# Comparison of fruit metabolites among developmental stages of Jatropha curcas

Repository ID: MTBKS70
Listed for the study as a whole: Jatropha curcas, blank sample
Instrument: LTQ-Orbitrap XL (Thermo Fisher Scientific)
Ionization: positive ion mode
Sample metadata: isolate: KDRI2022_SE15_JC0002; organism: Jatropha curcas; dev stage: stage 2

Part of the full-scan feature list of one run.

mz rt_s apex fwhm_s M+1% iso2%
361.134 387 2.2e5 11 - -
325.106 387 1.2e5 10 - -
286.113 387 9.9e4 13 - -
1206.436 387 8.1e4 11 51 -
374.165 387 8.0e4 18 - -
402.160 387 7.2e4 11 - -
543.132 389 6.1e5 11 21 -
342.139 389 5.5e5 8 10 -
487.165 389 5.0e5 10 - -
307.102 389 3.1e5 13 14 -
259.081 389 3.0e5 11 9 -
1386.500 389 2.6e5 13 62 27
649.218 389 2.6e5 7 22 -
684.256 389 2.2e5 8 20 -
504.192 389 2.1e5 10 - -
271.081 389 1.9e5 10 - -
864.319 389 1.7e5 11 32 -
1027.357 389 1.5e5 10 51 -
269.086 389 1.4e5 11 - -
363.069 389 1.4e5 7 - -
705.185 389 1.3e5 8 - -
362.097 389 1.2e5 15 - -
385.170 389 1.1e5 10 - -
296.134 389 1.1e5 10 - -
516.192 389 1.0e5 10 - -
1026.372 389 9.0e4 10 - -
200.092 389 8.8e4 10 - -
125.071 389 8.5e4 17 - -
1369.472 389 8.3e4 8 - -
847.293 389 8.3e4 11 - -
533.219 389 6.5e4 11 - -
148.060 391 6.7e5 10 - -
490.176 391 5.0e5 8 19 -
365.105 391 4.8e5 33 - -
667.229 391 2.2e5 18 - -
370.171 391 1.8e5 8 - -
402.197 391 1.2e5 8 - -
235.129 391 9.5e4 10 - -
1407.429 391 7.6e4 13 64 -
1051.314 391 7.5e4 13 - -
883.258 391 6.3e4 13 - -
231.134 392 3.1e5 6 - -
367.081 392 2.1e5 16 - -
561.214 392 1.6e5 8 - -
832.330 392 1.4e5 8 51 -
800.303 392 1.3e5 8 - -
360.157 392 1.3e5 30 - -
696.224 392 1.1e5 15 53 -
875.272 392 9.9e4 15 80 -
117.068 392 9.8e4 8 - -
162.076 392 9.8e4 15 - -
220.082 392 7.6e4 19 - -
704.715 392 6.7e4 13 - -
219.097 394 2.7e5 12 - -
533.155 394 1.3e5 20 - -
116.074 394 1.0e5 8 - -
179.110 394 8.9e4 8 - -
188.116 394 8.7e4 8 - -
166.035 394 8.3e4 61 - -
652.266 394 8.1e4 10 - -
116.066 394 7.0e4 8 - -
708.225 394 6.5e4 21 - -
610.219 395 5.8e5 10 19 -
340.124 395 3.0e5 10 14 -
631.148 395 2.9e5 9 22 -
935.309 395 1.7e5 9 33 -
462.218 395 1.6e5 7 - -
276.119 395 1.5e5 10 - -
547.234 395 1.4e5 9 - -
430.192 395 1.4e5 7 - -
285.118 395 1.3e5 13 - -
952.335 395 1.2e5 7 - -
375.224 395 7.2e4 7 - -
477.181 395 7.1e4 7 - -
657.245 397 6.5e5 9 24 -
353.084 397 5.7e5 9 12 -
332.155 397 5.3e5 9 12 -
138.055 397 4.4e5 7 - -
135.065 397 3.4e5 10 - -
322.149 397 1.0e5 10 - -
982.476 397 7.2e4 17 - -
695.200 397 6.9e4 7 - -
190.119 399 4.8e5 9 - -
770.153 399 3.0e5 12 27 -
186.076 399 1.5e5 83 - -
196.064 399 1.3e5 7 - -
765.187 399 1.2e5 12 - -
399.097 399 8.0e4 10 - -
1112.269 399 7.6e4 10 - -
192.087 399 7.2e4 7 - -
236.113 399 6.9e4 9 - -
201.087 399 6.7e4 7 - -
383.102 399 6.5e4 7 - -
901.261 399 6.3e4 9 - -
147.065 401 5.8e5 12 - -
385.134 401 5.6e5 10 22 -
231.026 401 4.5e5 12 - -
157.050 401 3.8e5 10 - -
677.180 401 2.9e5 9 22 -
751.208 401 2.5e5 9 30 -
